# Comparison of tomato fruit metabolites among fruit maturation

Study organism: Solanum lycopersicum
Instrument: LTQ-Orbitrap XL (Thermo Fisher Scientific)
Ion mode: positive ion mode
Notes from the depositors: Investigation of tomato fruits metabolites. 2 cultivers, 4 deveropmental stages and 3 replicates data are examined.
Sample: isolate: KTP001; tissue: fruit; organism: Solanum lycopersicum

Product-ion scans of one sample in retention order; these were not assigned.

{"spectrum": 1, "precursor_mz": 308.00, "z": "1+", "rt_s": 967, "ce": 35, "mass": [174.86, 201.79, 207.87, 208.94, 222.82, 243.90, 245.01, 262.31, 265.92, 266.90, 279.95, 281.15, 289.90, 290.87, 307.88], "intensity": [1.9, 9.8, 2.7, 4.0, 2.3, 45.0, 5.6, 2.7, 41.3, 2.2, 86.3, 2.8, 7.8, 4.4, 100.0]}

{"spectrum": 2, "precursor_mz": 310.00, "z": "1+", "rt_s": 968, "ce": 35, "mass": [113.97, 176.78, 201.90, 203.80, 208.05, 208.96, 243.90, 245.89, 246.99, 265.06, 267.79, 281.90, 292.13, 301.00, 309.84], "intensity": [3.8, 2.0, 3.2, 8.8, 2.9, 1.8, 12.0, 30.7, 4.8, 3.0, 40.6, 85.4, 8.0, 1.7, 100.0]}

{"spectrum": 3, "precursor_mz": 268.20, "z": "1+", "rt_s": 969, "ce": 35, "mass": [250.10], "intensity": [100.0]}

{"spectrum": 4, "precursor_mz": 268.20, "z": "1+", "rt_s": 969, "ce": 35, "mass": [251.05], "intensity": [100.0]}

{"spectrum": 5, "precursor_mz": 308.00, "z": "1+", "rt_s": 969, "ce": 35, "mass": [174.92, 178.91, 201.88, 207.99, 208.98, 243.92, 244.97, 265.89, 272.82, 279.89, 290.07, 290.99, 307.92], "intensity": [2.4, 2.8, 12.5, 2.7, 4.5, 52.6, 9.6, 40.7, 2.5, 96.7, 10.7, 4.7, 100.0]}

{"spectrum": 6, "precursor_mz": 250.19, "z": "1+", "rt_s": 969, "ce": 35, "mass": [106.87, 123.91, 124.96, 232.15, 250.10], "intensity": [3.5, 1.0, 2.8, 0.5, 100.0]}

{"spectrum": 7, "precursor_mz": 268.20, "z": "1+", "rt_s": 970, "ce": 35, "mass": [250.08], "intensity": [100.0]}

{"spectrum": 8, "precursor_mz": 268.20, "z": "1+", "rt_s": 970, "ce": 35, "mass": [251.06], "intensity": [100.0]}

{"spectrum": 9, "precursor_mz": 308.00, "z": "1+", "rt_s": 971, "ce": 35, "mass": [174.92, 178.89, 202.00, 208.07, 209.08, 243.90, 245.00, 262.90, 265.81, 279.90, 280.94, 290.17, 291.05, 307.90], "intensity": [2.0, 1.9, 11.4, 2.5, 3.3, 42.1, 11.0, 1.9, 32.7, 80.2, 3.0, 7.8, 2.1, 100.0]}

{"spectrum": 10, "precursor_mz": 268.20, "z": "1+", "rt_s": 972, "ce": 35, "mass": [250.08], "intensity": [100.0]}

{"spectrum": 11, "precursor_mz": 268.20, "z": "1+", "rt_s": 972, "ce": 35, "mass": [251.05], "intensity": [100.0]}

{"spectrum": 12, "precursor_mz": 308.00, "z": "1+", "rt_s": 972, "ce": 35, "mass": [174.81, 178.95, 201.91, 208.09, 208.98, 222.97, 243.92, 244.94, 265.92, 279.89, 280.99, 290.06, 291.01, 307.91], "intensity": [2.0, 2.6, 12.0, 3.2, 2.8, 1.6, 48.1, 9.2, 38.6, 78.9, 1.9, 7.2, 4.4, 100.0]}

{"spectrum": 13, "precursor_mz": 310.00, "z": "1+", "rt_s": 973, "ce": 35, "mass": [113.99, 201.89, 203.81, 208.07, 210.10, 243.85, 245.88, 247.01, 267.90, 281.89, 283.01, 292.09, 309.87], "intensity": [3.0, 4.5, 7.1, 2.1, 2.5, 15.8, 31.2, 3.9, 41.7, 89.8, 2.0, 7.4, 100.0]}

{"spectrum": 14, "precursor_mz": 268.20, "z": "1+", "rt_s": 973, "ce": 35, "mass": [250.11], "intensity": [100.0]}

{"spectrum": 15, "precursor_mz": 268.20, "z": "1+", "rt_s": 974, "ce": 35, "mass": [251.09], "intensity": [100.0]}

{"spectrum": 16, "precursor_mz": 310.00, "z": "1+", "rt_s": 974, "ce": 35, "mass": [113.92, 166.13, 201.98, 203.90, 207.94, 208.93, 243.93, 244.87, 245.96, 247.02, 267.80, 281.87, 292.10, 309.87], "intensity": [4.0, 2.3, 3.3, 10.3, 3.3, 3.5, 20.4, 3.1, 33.8, 4.0, 37.2, 97.3, 7.3, 100.0]}

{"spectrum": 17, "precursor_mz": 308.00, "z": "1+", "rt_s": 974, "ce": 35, "mass": [178.91, 201.91, 207.97, 208.94, 243.92, 244.86, 265.80, 279.85, 290.04, 291.04, 307.91], "intensity": [3.6, 13.1, 3.7, 4.7, 53.6, 6.6, 39.7, 98.0, 10.5, 3.6, 100.0]}

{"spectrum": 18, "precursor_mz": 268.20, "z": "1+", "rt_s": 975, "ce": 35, "mass": [250.11], "intensity": [100.0]}

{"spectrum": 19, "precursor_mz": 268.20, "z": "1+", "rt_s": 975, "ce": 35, "mass": [251.12], "intensity": [100.0]}

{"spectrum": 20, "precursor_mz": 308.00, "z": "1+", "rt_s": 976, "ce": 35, "mass": [174.94, 178.94, 201.86, 208.00, 209.05, 243.90, 245.06, 265.82, 279.86, 289.98, 290.81, 307.90], "intensity": [2.8, 2.0, 12.4, 4.4, 4.2, 45.7, 7.4, 34.6, 86.2, 7.3, 2.3, 100.0]}

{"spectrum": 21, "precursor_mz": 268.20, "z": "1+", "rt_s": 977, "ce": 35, "mass": [250.08], "intensity": [100.0]}

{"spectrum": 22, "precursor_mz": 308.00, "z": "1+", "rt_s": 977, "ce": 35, "mass": [174.97, 178.90, 179.95, 201.95, 207.98, 209.01, 243.93, 244.96, 265.85, 272.10, 279.91, 290.07, 291.05, 307.92], "intensity": [2.5, 2.8, 1.8, 11.9, 4.4, 4.7, 44.7, 7.6, 43.0, 2.2, 85.0, 7.2, 4.2, 100.0]}

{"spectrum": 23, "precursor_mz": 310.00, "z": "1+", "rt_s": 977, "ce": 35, "mass": [113.91, 166.01, 180.02, 201.85, 204.06, 208.08, 208.96, 244.03, 245.26, 245.98, 247.10, 267.81, 268.88, 281.86, 292.19, 309.90], "intensity": [5.0, 2.2, 1.8, 3.7, 4.9, 2.2, 2.9, 15.6, 3.2, 31.2, 5.4, 34.3, 1.8, 83.8, 9.5, 100.0]}

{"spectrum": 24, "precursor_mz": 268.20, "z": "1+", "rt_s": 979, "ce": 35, "mass": [250.12], "intensity": [100.0]}

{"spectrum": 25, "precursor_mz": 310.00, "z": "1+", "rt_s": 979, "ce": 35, "mass": [113.91, 165.88, 201.88, 203.90, 207.97, 208.99, 243.98, 245.85, 246.89, 267.92, 274.07, 281.95, 291.99, 309.88], "intensity": [4.7, 2.7, 4.2, 9.7, 1.8, 3.3, 12.9, 27.7, 4.5, 31.6, 2.5, 81.3, 6.5, 100.0]}

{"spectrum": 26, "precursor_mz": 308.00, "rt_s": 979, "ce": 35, "mass": [178.71, 201.92, 207.97, 208.99, 243.92, 245.05, 262.80, 265.83, 279.88, 290.05, 290.94, 307.93], "intensity": [1.8, 11.8, 2.4, 4.9, 49.8, 5.7, 1.7, 33.8, 79.0, 6.9, 2.3, 100.0]}

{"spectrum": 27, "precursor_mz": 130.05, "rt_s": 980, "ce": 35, "mass": [83.84, 101.93, 111.96, 129.85], "intensity": [25.9, 0.7, 1.1, 100.0]}

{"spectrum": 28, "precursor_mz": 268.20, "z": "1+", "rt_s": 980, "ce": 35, "mass": [250.08], "intensity": [100.0]}

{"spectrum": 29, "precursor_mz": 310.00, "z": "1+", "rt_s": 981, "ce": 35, "mass": [113.91, 165.90, 176.74, 201.78, 203.96, 207.91, 209.05, 243.87, 244.85, 245.96, 246.93, 265.10, 267.85, 281.93, 292.05, 309.94], "intensity": [3.9, 1.9, 2.1, 3.3, 7.0, 3.8, 3.0, 14.0, 2.3, 32.6, 3.2, 2.0, 37.8, 88.0, 8.6, 100.0]}

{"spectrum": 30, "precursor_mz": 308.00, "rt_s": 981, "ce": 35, "mass": [178.96, 201.85, 207.93, 209.05, 237.83, 243.90, 244.90, 265.84, 272.08, 279.91, 280.89, 290.02, 290.96, 307.96], "intensity": [2.8, 12.6, 3.2, 3.4, 2.0, 36.5, 5.8, 27.4, 2.5, 82.4, 1.9, 7.0, 3.3, 100.0]}
